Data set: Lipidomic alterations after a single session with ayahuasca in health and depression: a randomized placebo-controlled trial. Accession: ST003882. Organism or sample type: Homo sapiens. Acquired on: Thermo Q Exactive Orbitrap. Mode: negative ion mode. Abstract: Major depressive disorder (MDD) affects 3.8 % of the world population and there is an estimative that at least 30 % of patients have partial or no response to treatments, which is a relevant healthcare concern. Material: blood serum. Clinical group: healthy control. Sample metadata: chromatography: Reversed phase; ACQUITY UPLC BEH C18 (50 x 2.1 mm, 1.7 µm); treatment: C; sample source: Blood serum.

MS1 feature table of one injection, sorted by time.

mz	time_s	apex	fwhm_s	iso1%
859.690	518	1.3e5	7	-
271.192	518	1.2e5	8	-
465.046	519	4.0e5	5	-
242.176	519	2.7e5	31	-
418.914	519	1.7e5	16	-
313.165	520	2.1e5	53	-
532.287	520	1.9e5	14	-
794.570	520	1.7e5	9	-
264.946	520	1.6e5	9	-
358.946	520	1.3e5	10	-
325.311	521	4.1e5	34	-
271.228	521	1.7e5	9	-
691.340	521	1.4e5	16	-
183.033	521	1.2e5	7	-
466.265	521	2.2e5	10	-
621.208	521	2.1e5	50	-
178.124	521	2.0e5	8	-
517.280	521	1.8e5	43	-
331.140	521	1.8e5	15	-
301.078	521	1.4e5	7	-
283.192	521	1.3e5	12	-
515.281	522	2.7e5	44	-
463.328	522	2.5e5	33	-
373.187	522	2.1e5	31	-
227.165	522	2.0e5	78	-
561.325	522	1.4e5	6	-
343.176	522	1.2e5	4	-
376.296	522	1.2e5	7	-
257.176	522	1.1e5	6	-
454.292	523	3.7e5	37	-
141.011	523	2.7e5	8	-
125.097	523	1.9e5	31	-
187.134	523	1.5e5	13	-
347.171	523	1.4e5	11	-
248.080	523	1.2e5	9	-
320.997	523	1.1e5	6	-
545.284	523	4.0e5	22	-
855.592	523	3.5e5	11	-
691.561	523	3.5e5	23	-
445.267	523	3.0e5	6	-
839.575	523	2.7e5	3	-
731.478	523	2.7e5	23	-
687.573	523	2.6e5	49	-
297.280	523	2.6e5	42	-
437.026	523	2.1e5	21	-
596.279	523	1.9e5	7	-
140.972	523	1.9e5	92	-
431.228	523	1.7e5	9	-
537.488	523	1.6e5	10	-
224.023	523	1.5e5	37	-
243.160	523	1.4e5	18	-
628.343	523	1.2e5	7	-
521.278	524	3.4e5	25	-
372.304	524	2.2e5	4	-
357.192	524	1.7e5	29	-
588.307	524	1.6e5	5	-
180.067	524	1.6e5	14	-
301.011	524	1.6e5	11	-
171.020	524	1.5e5	9	-
433.316	524	1.5e5	9	-
359.208	524	1.5e5	9	-
156.005	524	1.1e5	5	-
217.014	525	3.6e5	36	-
465.361	525	3.5e5	32	-
547.295	525	3.1e5	22	-
814.561	525	2.3e5	13	-
377.004	525	2.3e5	17	-
529.269	525	1.7e5	15	-
280.974	525	1.3e5	8	-
118.041	525	1.2e5	8	-
137.027	526	3.8e5	11	-
417.341	526	3.7e5	12	-
356.965	526	1.5e5	10	-
401.182	526	1.4e5	4	-
418.326	526	1.4e5	15	-
541.347	526	1.3e5	7	-
134.865	526	1.3e5	6	-
557.299	526	4.0e5	17	-
415.233	526	1.5e5	19	-
453.394	526	1.5e5	7	-
621.262	527	2.5e5	23	-
525.310	527	2.5e5	62	-
369.301	527	2.2e5	5	-
401.219	527	1.7e5	11	-
403.197	527	1.7e5	16	-
302.999	527	1.7e5	33	-
366.270	527	1.4e5	11	-
225.113	527	1.3e5	6	-
465.048	528	3.4e5	5	-
517.266	528	2.7e5	6	-
378.059	528	2.0e5	22	-
375.203	528	1.5e5	6	-
245.997	528	1.4e5	6	-
174.992	528	1.4e5	23	-
495.346	529	2.4e5	9	-
300.081	529	2.2e5	54	-
259.155	529	1.5e5	21	-
141.011	530	2.9e5	7	-
228.045	530	2.1e5	14	-
479.306	530	2.0e5	13	-
603.306	530	2.0e5	20	-
273.135	530	1.8e5	27	-
235.954	530	1.3e5	4	-
221.067	530	9.8e4	4	-
861.550	531	1.8e5	4	-
289.129	531	1.5e5	6	-
209.969	531	1.3e5	8	-
331.176	531	1.2e5	4	-
257.140	531	2.0e5	29	-
314.980	531	1.7e5	12	-
141.062	531	1.6e5	23	-
447.298	531	1.5e5	7	-
176.981	531	1.5e5	5	-
693.302	532	3.1e5	53	-
473.283	532	1.8e5	8	-
217.108	532	1.3e5	25	-
127.040	532	1.1e5	8	-
361.011	532	1.1e5	7	-
817.579	533	3.0e5	14	74
364.985	533	2.7e5	8	-
637.306	533	2.6e5	11	-
841.578	533	2.5e5	4	-
285.271	533	2.3e5	38	-
731.477	533	2.3e5	5	-
239.129	533	1.9e5	61	-
194.989	533	1.7e5	15	-
112.982	533	1.6e5	11	-
597.218	533	1.6e5	9	-
767.286	533	1.5e5	25	-
677.291	533	1.5e5	7	-
445.244	533	1.3e5	4	-
487.290	534	2.7e5	44	-
365.032	534	2.3e5	20	-
116.204	534	1.7e5	61	-
283.192	534	1.5e5	11	-
387.330	534	1.5e5	9	-
336.964	534	1.4e5	4	-
465.582	534	4.0e5	3	-
141.011	534	3.1e5	6	-
484.265	534	2.9e5	18	-
187.098	534	2.8e5	33	-
830.590	534	2.7e5	3	-
116.328	534	2.6e5	58	-
621.262	534	2.4e5	13	-
298.157	534	2.1e5	34	-
537.488	534	2.1e5	7	-
271.119	534	2.0e5	32	-
741.296	534	1.7e5	6	-
116.579	534	1.7e5	60	-
287.045	534	1.6e5	40	-
751.569	534	1.6e5	7	-
457.999	534	1.4e5	5	-
157.050	534	1.3e5	7	-
155.108	534	1.3e5	9	-
442.980	534	1.3e5	9	-
345.229	534	1.1e5	6	-
604.253	535	3.5e5	16	62
671.297	535	3.4e5	7	-
676.292	535	3.3e5	51	-
616.272	535	3.1e5	20	-
826.597	535	2.7e5	27	-
694.248	535	2.4e5	40	-
647.511	535	2.2e5	5	-
209.004	535	1.9e5	8	-
202.997	535	1.7e5	12	-
116.080	535	1.6e5	5	-
852.614	535	1.5e5	9	-
345.156	535	1.5e5	19	-
271.228	535	1.3e5	6	-
509.353	536	4.2e5	19	-
602.310	536	3.9e5	37	-
126.905	536	1.9e5	33	-
509.316	536	1.7e5	46	-
257.103	536	1.4e5	17	-
327.254	536	1.3e5	22	-
291.008	536	1.3e5	6	-
256.946	536	1.0e5	8	-
412.896	537	2.8e5	17	-
178.124	537	1.7e5	9	-
224.993	537	1.5e5	8	-
527.323	537	1.5e5	9	-
285.207	537	1.5e5	14	-
298.247	537	1.6e5	19	-
619.324	537	1.6e5	8	-
216.992	538	4.2e5	28	-
563.275	538	3.0e5	36	-
581.516	538	1.6e5	12	-
358.945	538	1.5e5	5	-
375.203	538	1.5e5	13	-
586.334	539	2.6e5	25	-
519.349	539	2.4e5	25	-
437.026	539	2.3e5	39	-
522.239	539	2.2e5	24	-
200.174	539	2.0e5	7	-
168.020	539	1.9e5	21	-
245.103	539	1.5e5	4	-
255.949	539	1.4e5	15	-
113.061	539	1.3e5	6	-
545.281	539	3.5e5	7	-
394.981	539	1.9e5	22	-
301.078	539	1.7e5	5	-
313.239	539	1.4e5	9	-
229.108	539	1.4e5	14	-
465.047	540	4.0e5	6	-
217.013	540	3.8e5	16	-
367.358	540	2.8e5	27	-
913.557	540	2.4e5	22	-
140.973	540	1.4e5	6	-
141.011	541	2.6e5	5	-
183.033	541	1.9e5	27	-
331.140	541	1.8e5	9	-
517.302	541	1.6e5	12	-
329.161	542	1.9e5	46	-
466.042	542	1.9e5	17	-
567.224	542	1.7e5	4	-
217.108	542	1.3e5	8	-
159.103	542	1.1e5	9	-
284.031	542	3.1e5	7	-
377.004	542	2.3e5	26	-
789.610	542	1.9e5	4	-
387.203	542	1.8e5	17	-
793.568	542	1.8e5	14	-
466.575	542	1.5e5	5	-
226.145	542	1.2e5	10	-
466.266	543	2.1e5	11	-
558.302	543	2.0e5	17	-
269.013	543	1.8e5	5	-
495.318	543	1.7e5	51	-
209.969	543	1.6e5	10	-
361.187	543	1.4e5	5	-
336.910	543	1.3e5	24	-
787.598	544	3.6e5	24	75
508.481	544	2.0e5	17	-
360.017	544	1.9e5	61	-
532.287	544	1.9e5	6	-
597.219	544	1.8e5	12	-
336.964	544	1.5e5	11	-
817.580	544	1.4e5	14	-
414.887	544	2.3e5	6	-
487.210	544	2.3e5	14	-
479.306	544	1.8e5	14	-
551.344	544	1.7e5	17	-
390.076	544	1.1e5	5	-
698.329	545	2.8e5	14	-
304.964	545	2.3e5	49	-
141.011	545	2.3e5	6	-
850.560	545	2.1e5	17	-
123.902	545	1.9e5	44	-
221.067	545	1.9e5	9	-
248.080	545	1.6e5	8	-
173.082	545	1.4e5	4	-
203.030	546	2.5e5	12	-
763.597	546	1.9e5	19	-
396.984	546	1.9e5	19	-
510.354	547	2.5e5	18	-
135.045	547	2.4e5	72	-
548.298	547	1.7e5	6	-
747.332	547	1.6e5	15	-
196.994	547	1.4e5	12	-
276.932	547	1.3e5	4	-
387.273	547	1.2e5	8	-
275.150	547	1.1e5	5	-
445.267	547	2.1e5	10	-
216.917	547	1.8e5	85	-
176.981	547	1.6e5	11	-
197.963	547	1.3e5	4	-
280.236	548	1.7e5	7	-
239.096	548	1.7e5	7	-
391.306	548	1.6e5	6	-
268.902	548	1.6e5	18	-
843.594	548	1.5e5	14	-
141.053	548	1.5e5	8	-
465.583	549	3.1e5	3	-
441.018	549	2.2e5	20	-
517.280	549	1.9e5	7	-
470.309	549	1.6e5	6	-
301.130	549	1.4e5	7	-
201.077	549	1.4e5	18	-
141.062	549	1.3e5	4	-
264.946	549	1.0e5	6	-
301.166	549	2.0e5	9	-
328.959	549	1.2e5	6	-
496.341	549	9.9e4	4	-
217.014	550	4.1e5	10	-
776.616	550	3.1e5	6	-
845.611	550	1.8e5	11	-
677.290	550	1.3e5	4	-
415.198	550	1.1e5	6	-
642.264	551	1.9e5	12	-
331.177	551	1.5e5	8	-
225.113	551	1.4e5	8	-
241.181	551	1.4e5	6	-
270.253	551	1.3e5	3	-
141.011	552	2.4e5	7	-
125.097	552	1.6e5	54	-
182.989	552	1.1e5	12	-
339.327	552	4.0e5	25	-
868.607	552	3.0e5	29	-
255.949	552	1.6e5	8	-
224.024	552	1.6e5	9	-
343.176	552	1.6e5	9	-
695.246	552	1.5e5	6	-
687.309	552	1.5e5	4	-
303.182	552	1.0e5	6	-
229.108	552	1.0e5	6	-
465.569	553	2.9e5	5	-
579.536	553	2.6e5	7	-
684.597	553	2.2e5	19	-
401.219	553	2.0e5	41	-
637.306	553	1.9e5	25	-
479.306	553	1.4e5	12	-
256.946	553	1.3e5	4	-
535.386	553	1.3e5	4	-
748.332	553	1.2e5	7	-
563.283	554	2.2e5	15	-
283.192	554	1.8e5	14	-
356.965	554	1.6e5	7	-
217.108	554	1.6e5	7	-
327.254	554	1.4e5	6	-
461.240	554	1.1e5	10	-
597.217	555	1.6e5	9	-
168.020	555	1.5e5	8	-
369.302	555	1.3e5	15	-
255.124	555	1.1e5	5	-
946.579	555	2.2e5	25	-
403.198	555	1.7e5	12	-
394.981	555	1.5e5	6	-
271.228	556	1.1e5	6	-
267.233	556	1.1e5	4	-
588.307	557	1.6e5	28	-
173.118	557	1.4e5	56	-
221.067	557	1.2e5	11	-
892.607	558	3.1e5	17	-
717.463	558	1.7e5	8	-
200.945	558	1.6e5	17	-
743.295	558	1.6e5	16	-
639.569	558	3.8e5	9	38
640.266	558	3.2e5	29	-
465.047	558	2.1e5	5	-
126.905	558	1.7e5	60	-
869.610	558	1.6e5	22	-
437.277	558	1.5e5	3	-
345.228	558	1.3e5	4	-
767.286	558	1.3e5	5	-
163.040	558	1.2e5	16	-
209.969	558	1.1e5	6	-
465.263	559	3.7e5	11	-
245.103	559	1.2e5	5	-
871.627	560	3.0e5	48	-
431.228	560	1.6e5	14	-
157.051	560	1.5e5	3	-
227.129	560	1.4e5	21	-
466.577	560	9.0e4	6	-
178.124	560	1.4e5	22	-
361.012	560	1.4e5	9	-
742.300	560	1.2e5	5	-
551.343	560	1.2e5	8	-
345.156	560	1.2e5	11	-
211.134	561	2.2e5	23	-
343.176	561	1.7e5	7	-
302.999	561	1.7e5	13	-
394.981	561	1.6e5	9	-
313.239	561	1.1e5	6	-
209.005	561	1.1e5	6	-
137.027	562	3.6e5	4	-
497.316	562	2.7e5	36	-
765.341	562	1.6e5	8	-
686.569	562	1.6e5	12	-
731.479	562	1.5e5	4	-
294.179	562	1.3e5	9	-
526.330	562	1.0e5	10	-
315.181	562	8.6e4	3	-
387.330	563	1.7e5	46	-
356.965	563	1.3e5	26	-
345.192	563	1.2e5	5	-
371.208	563	1.1e5	9	-
603.307	563	1.9e5	44	-
465.035	563	1.8e5	23	-
363.043	563	1.2e5	17	-
579.535	563	1.1e5	8	-
171.020	563	1.1e5	8	-
141.011	564	2.5e5	6	-
357.192	564	1.9e5	32	-
593.316	564	1.1e5	7	-
201.021	564	1.1e5	7	-
537.305	565	2.0e5	6	-
217.088	565	1.7e5	81	-
327.254	565	1.4e5	12	-
226.145	565	1.4e5	11	-
301.011	565	1.2e5	28	-
155.108	565	1.2e5	20	-
279.039	565	1.2e5	8	-
597.349	565	1.2e5	9	-
199.098	565	2.3e5	23	-
156.944	565	1.5e5	21	-
375.203	565	1.4e5	19	-
255.124	565	1.4e5	14	-
118.041	565	1.0e5	12	-
158.989	566	1.2e5	8	-
412.951	566	1.2e5	4	-
